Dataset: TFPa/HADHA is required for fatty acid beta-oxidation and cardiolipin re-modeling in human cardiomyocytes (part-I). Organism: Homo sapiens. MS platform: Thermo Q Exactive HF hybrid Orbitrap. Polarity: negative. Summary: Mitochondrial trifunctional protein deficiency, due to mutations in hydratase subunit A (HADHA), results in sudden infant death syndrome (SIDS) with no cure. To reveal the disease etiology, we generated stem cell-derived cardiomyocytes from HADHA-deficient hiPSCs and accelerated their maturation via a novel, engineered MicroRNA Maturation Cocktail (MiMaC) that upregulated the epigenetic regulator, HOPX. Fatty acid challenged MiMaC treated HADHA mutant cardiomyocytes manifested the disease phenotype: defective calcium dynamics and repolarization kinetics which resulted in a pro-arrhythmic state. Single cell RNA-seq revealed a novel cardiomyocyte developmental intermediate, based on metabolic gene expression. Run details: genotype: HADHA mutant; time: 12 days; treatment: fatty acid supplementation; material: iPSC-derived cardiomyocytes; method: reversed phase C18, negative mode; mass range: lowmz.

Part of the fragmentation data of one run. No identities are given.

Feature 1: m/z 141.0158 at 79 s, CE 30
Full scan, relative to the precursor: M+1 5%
# large (>20%)
78.047 / 112.449 / 141.020

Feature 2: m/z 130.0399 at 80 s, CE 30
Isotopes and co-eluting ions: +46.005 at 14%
# large (>20%)
130.040
# medium (5-20%)
89.013 / 124.914

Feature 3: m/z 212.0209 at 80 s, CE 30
# large (>20%)
92.049 / 136.042 / 141.000 / 146.097 / 148.112 / 156.011

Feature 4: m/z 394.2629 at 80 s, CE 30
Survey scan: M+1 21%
# large (>20%)
212.317 / 213.636 / 219.181 / 220.700 / 284.645

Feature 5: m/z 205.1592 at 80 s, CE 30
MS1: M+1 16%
# large (>20%)
205.159
# small (<5%)
205.100 / 205.206

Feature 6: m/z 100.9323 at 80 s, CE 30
# large (>20%)
100.932
# small (<5%)
95.431

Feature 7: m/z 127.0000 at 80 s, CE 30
# large (>20%)
76.703 / 94.730 / 104.754 / 111.368

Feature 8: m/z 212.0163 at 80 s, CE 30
# large (>20%)
92.049 / 136.043 / 141.000 / 146.096 / 148.112 / 156.011

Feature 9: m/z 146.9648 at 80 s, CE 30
# large (>20%)
74.732 / 81.448 / 144.332

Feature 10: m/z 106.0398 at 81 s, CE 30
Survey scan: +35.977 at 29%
# large (>20%)
106.040
# small (<5%)
79.029 / 93.274

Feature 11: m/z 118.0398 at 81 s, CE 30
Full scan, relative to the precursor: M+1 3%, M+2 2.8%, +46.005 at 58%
# large (>20%)
91.029 / 118.040
# medium (5-20%)
100.924

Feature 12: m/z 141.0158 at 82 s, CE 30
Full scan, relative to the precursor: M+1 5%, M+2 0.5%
# large (>20%)
112.261 / 141.020
# medium (5-20%)
70.057

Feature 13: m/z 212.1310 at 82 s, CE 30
# large (>20%)
92.049 / 136.043 / 141.000 / 146.096 / 148.112 / 156.011

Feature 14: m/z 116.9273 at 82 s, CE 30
# large (>20%)
99.925 / 116.927
# small (<5%)
90.008

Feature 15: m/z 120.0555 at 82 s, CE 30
# large (>20%)
120.056
# medium (5-20%)
115.153

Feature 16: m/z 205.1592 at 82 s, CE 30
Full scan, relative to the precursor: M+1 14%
# large (>20%)
205.159
# small (<5%)
205.114 / 205.205 / 205.217

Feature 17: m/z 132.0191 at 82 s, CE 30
# large (>20%)
77.013 / 91.029

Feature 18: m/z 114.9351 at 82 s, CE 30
# large (>20%)
114.935
# small (<5%)
97.930 / 100.864

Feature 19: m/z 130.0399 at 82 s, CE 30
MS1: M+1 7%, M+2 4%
# large (>20%)
89.013 / 130.040
# medium (5-20%)
99.839

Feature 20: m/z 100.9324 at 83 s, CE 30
# large (>20%)
100.932
# small (<5%)
80.049 / 93.128

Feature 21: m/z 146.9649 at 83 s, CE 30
# large (>20%)
76.072 / 77.033 / 79.108 / 81.009 / 85.081 / 94.105 / 94.924 / 97.119 / 98.861 / 105.071 / 105.995 / 109.025 / 116.937

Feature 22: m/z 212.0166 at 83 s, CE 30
# large (>20%)
92.049 / 141.000 / 146.096 / 148.112
# medium (5-20%)
136.043 / 156.011 / 212.013

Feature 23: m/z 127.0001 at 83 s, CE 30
# large (>20%)
88.259 / 111.128 / 116.295

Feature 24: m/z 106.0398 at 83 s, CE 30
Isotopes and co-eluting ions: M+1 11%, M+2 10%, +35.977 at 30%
# large (>20%)
106.040
# small (<5%)
100.775

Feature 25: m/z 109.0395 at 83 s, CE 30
# large (>20%)
82.028 / 109.039
# medium (5-20%)
81.032 / 84.099

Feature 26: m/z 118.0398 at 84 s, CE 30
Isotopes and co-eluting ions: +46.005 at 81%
# large (>20%)
91.029 / 118.040
# medium (5-20%)
100.925

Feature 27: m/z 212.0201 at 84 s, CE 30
# large (>20%)
92.049 / 136.043 / 141.000 / 146.096 / 148.112 / 156.011
# medium (5-20%)
134.027

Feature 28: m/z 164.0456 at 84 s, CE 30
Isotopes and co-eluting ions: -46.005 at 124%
# large (>20%)
122.035 / 164.046
# small (<5%)
91.029 / 107.024

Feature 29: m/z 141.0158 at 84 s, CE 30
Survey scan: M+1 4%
# large (>20%)
73.357 / 75.440 / 84.151 / 100.154 / 116.112

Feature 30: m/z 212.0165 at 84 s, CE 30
# large (>20%)
92.049 / 136.043 / 141.000 / 146.096 / 148.112 / 156.011

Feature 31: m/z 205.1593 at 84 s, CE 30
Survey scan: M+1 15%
# large (>20%)
205.159

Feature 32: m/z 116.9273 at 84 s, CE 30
# large (>20%)
116.927
# medium (5-20%)
99.925
# small (<5%)
90.008

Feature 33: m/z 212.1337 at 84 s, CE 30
# large (>20%)
92.049 / 136.043 / 141.000 / 146.096 / 148.112 / 156.012
# medium (5-20%)
134.027

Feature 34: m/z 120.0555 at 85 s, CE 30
# large (>20%)
120.056
# medium (5-20%)
79.029 / 79.954

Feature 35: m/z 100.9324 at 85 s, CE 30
# large (>20%)
100.932
# small (<5%)
78.434 / 86.548 / 93.913

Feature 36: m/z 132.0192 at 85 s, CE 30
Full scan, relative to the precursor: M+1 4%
# large (>20%)
77.013 / 91.029 / 132.019

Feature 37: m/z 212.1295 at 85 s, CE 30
# large (>20%)
92.049 / 136.043 / 141.000 / 146.096 / 148.112 / 156.011
# medium (5-20%)
134.027

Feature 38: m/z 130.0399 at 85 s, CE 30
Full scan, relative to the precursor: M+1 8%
# large (>20%)
89.013 / 130.040
# medium (5-20%)
96.841 / 106.364

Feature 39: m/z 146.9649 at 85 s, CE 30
# large (>20%)
88.062 / 111.854 / 142.960

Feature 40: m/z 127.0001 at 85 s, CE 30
# large (>20%)
85.560 / 86.066 / 87.662 / 109.470 / 115.614
